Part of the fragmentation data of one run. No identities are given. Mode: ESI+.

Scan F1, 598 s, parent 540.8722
strong (>30%): 200.951
medium (5-30%): 135.005 158.961 197.987 210.143 226.959 231.132 243.933 265.972 268.940 271.056 300.891 310.911 336.921 372.990 437.267 479.311 537.423

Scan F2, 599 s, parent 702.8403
strong (>30%): 226.951 362.924 430.912 498.914
medium (5-30%): 227.955 294.937 294.985 325.235 499.893 500.920 566.810 566.887 578.473 591.411 631.398 634.904 637.444 699.497

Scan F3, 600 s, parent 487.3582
strong (>30%): 455.353 456.350 485.351
medium (5-30%): 116.053 137.057 158.960 159.974 200.955 216.925 223.100 230.926 336.935 352.953 400.894 402.270 416.349 457.360 467.365

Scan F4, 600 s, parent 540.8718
strong (>30%): 200.951
medium (5-30%): 129.984 132.980 160.959 204.988 216.102 226.950 265.971 266.962 270.974 336.927 402.366 471.379 473.359 503.333 510.367 538.549 539.307

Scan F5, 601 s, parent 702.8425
strong (>30%): 226.951
medium (5-30%): 158.962 184.082 235.175 239.960 274.130 294.941 296.940 321.098 362.926 364.934 377.298 430.917 474.381 575.402 635.398 699.473 700.879

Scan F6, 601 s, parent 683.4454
strong (>30%): 150.127 184.069 457.279 458.290
medium (5-30%): 158.964 167.055 219.022 226.951 228.955 239.957 296.898 339.250 429.250 462.887 505.186 617.467 668.347 681.458

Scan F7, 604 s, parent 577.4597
strong (>30%): 136.110 226.954 253.103 487.440 516.464 539.334 574.498
medium (5-30%): 149.095 158.966 193.096 238.994 239.955 256.968 336.928 369.933 380.852 445.327 548.888

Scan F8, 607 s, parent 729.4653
strong (>30%): 158.968 204.031 226.951 243.945 290.158 303.169 329.173 336.931 375.955 391.915 394.116 438.774 469.238 469.363 480.352 524.860 644.416 696.499

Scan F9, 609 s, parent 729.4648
strong (>30%): 158.959 226.950 265.963 362.929
medium (5-30%): 216.110 237.118 306.884 311.170 320.867 362.904 394.313 466.508 475.383 615.496 630.347 686.453 727.380 727.505

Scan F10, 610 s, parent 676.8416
strong (>30%): 200.951 265.962 336.929
medium (5-30%): 159.086 167.076 232.919 246.119 255.941 268.932 268.965 404.916 443.338 575.481 582.884 608.382 610.406 672.940 674.498

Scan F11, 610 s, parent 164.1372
strong (>30%): 134.095 135.104
medium (5-30%): 106.066 120.081 121.085 133.088 136.101 137.124 145.088 146.080 147.099 148.113 149.092 149.120 150.122
weak (<5%): 117.073 124.120

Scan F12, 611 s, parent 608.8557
strong (>30%): 200.952
medium (5-30%): 150.124 165.086 226.950 228.961 265.965 311.188 336.928 389.943 446.911 447.917 459.315 475.110 505.383 543.417 571.428 573.445 606.480

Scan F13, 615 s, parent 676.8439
strong (>30%): 200.950 336.926
medium (5-30%): 97.100 150.131 184.079 203.020 226.953 239.119 265.954 359.238 404.907 435.311 447.903 453.272 494.566 575.454 605.485 606.492

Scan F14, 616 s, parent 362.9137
strong (>30%): 158.962 226.947
medium (5-30%): 90.975 149.024 156.952 159.081 209.007 227.956 240.050 244.744 358.843 361.247

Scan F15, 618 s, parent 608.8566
strong (>30%): 200.951 336.926
medium (5-30%): 129.986 155.076 158.963 201.963 207.042 226.953 243.942 265.962 283.260 314.275 315.928 362.923 444.681 605.490 605.535 606.475

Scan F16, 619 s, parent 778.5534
strong (>30%): 158.960 184.072 226.950 243.949 320.857 362.922 465.225 775.548
medium (5-30%): 203.234 262.897 301.208 333.150 336.929 445.365 494.591 514.905 689.504 775.481

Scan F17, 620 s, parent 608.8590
strong (>30%): 200.952 226.949 606.475
medium (5-30%): 90.977 201.035 243.939 249.151 268.933 277.204 311.926 336.920 404.901 436.855 525.285 545.378 571.431 573.443 605.459

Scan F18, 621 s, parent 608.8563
strong (>30%): 200.953
medium (5-30%): 135.012 195.056 201.950 209.118 226.951 242.915 243.104 265.968 268.942 293.163 311.934 351.195 430.910 477.361 520.280 571.436 576.886

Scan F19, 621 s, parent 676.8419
strong (>30%): 200.952 226.952 336.927 404.912 430.918 472.903 540.890
medium (5-30%): 178.132 178.983 184.986 289.154 362.918 388.233 406.938 444.350 464.312 635.451 673.436

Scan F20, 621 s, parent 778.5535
strong (>30%): 158.965 216.934 226.953 260.101 283.016 336.942 393.301 439.902 447.923 495.576 506.222 531.883 609.347 639.461 639.511 650.844 761.453 775.565

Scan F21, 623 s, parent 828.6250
strong (>30%): 226.947 257.225 275.234 293.238 356.352 612.567 630.570 648.589
medium (5-30%): 184.069 200.954 280.275 292.259 294.246 310.273 432.386 436.898 631.580 649.600

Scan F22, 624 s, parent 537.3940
strong (>30%): 158.961 197.970 200.949 226.948 256.258 265.963 311.162 326.958 333.173 385.216 401.290 405.330 417.257 419.247 456.170 534.236 534.300 535.308

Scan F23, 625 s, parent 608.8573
strong (>30%): 200.951 226.949
medium (5-30%): 193.082 227.092 241.106 242.925 243.942 265.961 270.982 294.940 310.926 311.929 336.925 379.924 420.326 540.411 573.443 576.483

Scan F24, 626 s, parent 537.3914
strong (>30%): 200.953 226.953 336.929 535.329
medium (5-30%): 129.993 158.960 159.969 209.114 264.925 265.964 265.997 282.277 354.874 401.228 404.916 434.898 535.458 535.558

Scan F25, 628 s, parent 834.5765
strong (>30%): 226.951 270.976 294.938 362.922 430.913 441.320 494.571 498.896
medium (5-30%): 145.962 195.011 205.081 369.205 446.368 583.883 608.892 620.145 750.298 769.372

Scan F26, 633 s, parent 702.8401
strong (>30%): 226.952
medium (5-30%): 90.978 158.964 200.960 207.137 294.940 362.931 365.933 416.103 430.918 528.296 566.935 569.393
weak (<5%): 206.113 227.956 363.931 489.320 566.891

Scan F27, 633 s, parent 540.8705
strong (>30%): 200.952
medium (5-30%): 75.078 123.937 129.986 134.999 142.939 158.963 193.077 201.953 226.951 265.969 277.175 310.926 394.893 404.914 498.382 499.400 538.320

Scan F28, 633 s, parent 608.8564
strong (>30%): 200.951
medium (5-30%): 135.006 158.966 167.110 197.975 226.953 243.943 269.868 277.215 310.933 336.927 339.091 362.940 375.933 378.922 503.401 605.470 605.513

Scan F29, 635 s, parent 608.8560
strong (>30%): 200.952 226.952 265.961 336.928 472.894 605.520
medium (5-30%): 150.133 207.107 268.310 268.942 294.954 337.933 404.914 405.911 469.923 521.386 575.470 606.522

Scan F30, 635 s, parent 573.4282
strong (>30%): 158.962 189.101 226.948 243.942 389.274 442.362 445.354 445.369 447.345 448.354 485.365 555.457 571.449
medium (5-30%): 174.932 179.100 218.919 318.235 561.689

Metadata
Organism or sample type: Acropora yongei
MS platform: maXis
Material: coral tissue extract
Extract: 70% methanol
Method: C18 UPLC, positive ESI, maXis Q-TOF
Data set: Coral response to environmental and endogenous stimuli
